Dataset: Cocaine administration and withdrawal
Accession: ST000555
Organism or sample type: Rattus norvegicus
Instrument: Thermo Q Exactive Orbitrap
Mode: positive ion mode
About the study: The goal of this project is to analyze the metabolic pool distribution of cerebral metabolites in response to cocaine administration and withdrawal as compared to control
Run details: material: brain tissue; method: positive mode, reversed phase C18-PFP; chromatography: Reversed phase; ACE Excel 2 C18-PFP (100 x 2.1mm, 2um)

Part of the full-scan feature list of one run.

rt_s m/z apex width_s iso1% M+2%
82 278.1 1.0e5 1 - -
82 356.2 3.2e4 1 - -
82 400.0 2.9e4 2 - -
82 100.2 2.7e4 7 - -
83 255.3 1.1e5 2 29 -
83 579.5 1.1e5 2 18 -
83 201.2 4.5e4 15 - -
83 569.2 2.7e4 3 - -
83 510.0 4.9e4 2 31 17
83 530.3 4.5e4 1 41 -
83 322.2 2.7e4 3 - -
83 290.2 2.6e4 3 - -
83 387.1 1.2e5 4 28 19
83 440.0 9.2e4 2 21 -
83 150.2 7.0e4 2 - -
83 293.6 6.3e4 2 - -
83 232.2 4.5e4 2 - -
83 101.2 4.4e4 2 - -
83 141.2 3.5e4 11 - -
83 314.1 2.9e4 2 - -
84 151.0 1.2e5 2 - -
84 258.1 9.0e4 2 - -
84 180.1 8.5e4 7 - -
84 401.9 5.7e4 2 23 29
84 353.5 5.1e4 2 35 -
84 482.8 5.0e4 2 28 21
84 338.7 4.4e4 2 - -
84 189.1 3.9e4 2 - -
84 247.2 3.8e4 2 - -
84 236.1 3.8e4 4 - -
84 323.0 3.7e4 3 - -
84 515.0 3.5e4 2 - -
84 408.1 3.3e4 3 - -
84 593.5 3.2e4 2 56 -
84 474.8 3.2e4 1 39 -
84 325.0 2.6e4 2 - -
84 218.1 6.3e4 2 - -
84 226.3 3.7e4 2 - -
84 311.0 3.5e4 4 - -
84 287.1 3.5e4 4 - -
84 331.3 3.0e4 4 - -
85 357.1 1.2e5 2 28 12
85 346.1 1.1e5 2 30 -
85 305.1 9.0e4 2 - -
85 230.2 8.2e4 2 26 -
85 161.3 3.8e4 8 - -
85 288.1 3.2e4 5 - -
85 335.1 2.8e4 6 - -
85 259.1 8.8e4 2 - -
86 359.9 7.2e4 2 - -
86 430.0 6.5e4 2 - -
86 260.2 6.2e4 2 - -
86 343.1 4.4e4 2 - -
86 208.1 3.7e4 2 - -
86 162.0 1.1e5 6 - -
86 306.0 3.6e4 4 - -
86 339.2 3.5e4 2 - -
86 117.2 3.1e4 6 - -
87 175.2 5.9e4 2 - -
87 288.9 4.4e4 5 - -
87 211.0 4.2e4 2 - -
87 219.2 3.6e4 2 - -
87 239.1 5.4e4 2 - -
87 176.2 4.8e4 2 - -
87 210.0 2.8e4 10 - -
87 420.1 2.7e4 2 - -
87 670.9 4.8e4 2 43 -
87 423.3 3.3e4 2 - -
87 251.1 2.8e4 3 - -
87 585.9 2.6e4 2 40 -
87 455.0 2.6e4 2 - -
88 503.2 1.2e5 2 41 18
88 501.1 1.2e5 2 46 -
88 446.2 5.3e4 2 34 29
88 333.3 5.3e4 2 - -
88 657.6 3.6e4 3 - -
88 262.2 1.2e5 3 - -
88 192.0 9.8e4 2 - -
88 203.2 7.1e4 2 - -
88 237.2 5.4e4 2 - -
88 406.4 5.1e4 2 - -
88 275.3 5.0e4 2 - -
88 389.5 3.7e4 4 - -
89 389.9 7.7e4 4 31 20
89 333.9 6.7e4 2 - -
89 245.1 4.4e4 3 - -
89 352.2 3.5e4 3 - -
89 487.2 3.1e4 3 - -
89 260.2 3.0e4 2 - -
89 299.9 2.9e4 4 - -
89 289.2 3.0e4 2 - -
90 566.7 1.2e5 2 27 -
90 152.2 6.3e4 2 - -
90 818.4 2.7e4 2 - -
90 819.8 1.3e5 2 32 -
90 819.4 1.3e5 2 32 -
90 329.0 9.2e4 2 31 -
90 412.7 7.3e4 1 28 -
90 176.2 5.6e4 2 - -
90 215.2 2.7e4 2 - -
91 698.8 1.1e5 2 - -
91 431.2 4.6e4 4 45 20
91 966.8 3.9e4 1 - -
91 412.0 3.2e4 4 - -
91 698.0 3.1e4 2 - -
91 138.2 7.2e4 2 - -
91 522.3 3.3e4 2 43 -
91 392.9 3.1e4 2 - -
92 96.3 1.1e5 3 - -
92 193.0 2.7e4 2 - -
92 275.8 9.9e4 2 - -
92 375.1 7.3e4 2 32 -
92 307.1 2.6e4 2 - -
93 257.2 7.1e4 2 - -
93 248.8 5.0e4 2 17 -
93 261.3 4.3e4 6 - -
93 541.2 3.8e4 4 - -
93 493.5 3.5e4 2 33 -
93 383.0 3.3e4 2 - -
93 348.1 2.8e4 5 - -
93 354.0 2.6e4 4 - -
93 510.1 4.7e4 2 - -
93 277.0 3.7e4 2 - -
93 397.2 2.8e4 3 - -
93 191.4 2.7e4 4 - -
93 586.5 2.9e4 2 - -
93 255.4 2.6e4 5 - -
94 372.2 3.6e4 2 - -
94 289.9 3.5e4 2 - -
94 467.5 1.0e5 2 - -
94 281.1 7.8e4 2 - -
94 140.2 7.7e4 2 - -
94 302.8 4.4e4 1 - -
94 379.3 3.7e4 4 - -
94 252.3 3.3e4 2 - -
95 318.1 5.3e4 2 - -
95 468.1 4.8e4 2 46 -
95 317.0 3.8e4 2 - -
95 254.1 2.8e4 2 - -
95 314.3 2.6e4 5 - -
95 271.1 7.0e4 2 - -
95 253.1 5.2e4 4 - -
95 340.2 5.1e4 2 30 -
95 364.1 2.9e4 2 - -
95 334.9 2.9e4 4 - -
95 237.1 9.0e4 2 22 -
96 194.2 9.0e4 3 - -
96 453.7 4.7e4 7 - -
96 270.1 4.0e4 2 - -
96 455.6 3.5e4 2 - -
96 125.1 3.2e4 19 - -
96 404.2 2.6e4 3 - -
96 243.3 8.0e4 2 - -
96 485.4 6.4e4 2 28 -
96 455.9 3.5e4 3 - -
96 417.2 3.2e4 3 - -
96 190.2 2.7e4 6 - -
96 157.2 2.6e4 11 - -
96 504.6 2.6e4 2 - -
97 189.1 5.9e4 2 - -
97 586.5 4.5e4 2 22 12
97 473.2 2.6e4 5 - -
97 488.9 1.0e5 2 38 11
97 226.1 3.3e4 2 - -
97 454.8 3.1e4 6 - -
97 335.1 3.1e4 3 - -
98 131.2 5.7e4 38 - -
98 472.2 5.0e4 4 - -
98 221.1 3.7e4 4 - -
98 453.2 2.9e4 3 - -
98 346.1 8.8e4 2 - -
98 393.1 8.1e4 2 28 -
98 259.2 5.5e4 7 - -
98 96.1 5.0e4 5 - -
98 405.0 3.6e4 2 - -
98 347.1 3.6e4 2 - -
98 327.2 3.4e4 2 - -
98 431.6 2.8e4 2 41 -
99 153.1 7.4e4 13 - -
99 389.1 4.2e4 1 - -
99 455.1 7.5e4 2 - -
99 253.1 7.0e4 2 - -
99 234.2 5.6e4 2 - -
99 456.2 4.6e4 5 25 -
99 339.2 4.3e4 2 - -
99 228.1 3.7e4 3 - -
100 168.1 7.8e4 4 - -
100 264.2 6.1e4 4 - -
100 257.1 4.1e4 4 - -
100 215.1 3.3e4 7 - -
100 353.2 3.2e4 2 - -
100 366.8 3.1e4 2 - -
100 209.4 2.9e4 4 - -
100 365.1 2.6e4 2 - -
100 182.1 3.9e4 18 - -
101 302.2 6.7e4 2 - -
101 293.2 6.0e4 2 - -
101 309.6 3.6e4 5 - -
101 430.7 2.8e4 3 - -
101 283.1 3.2e4 4 - -
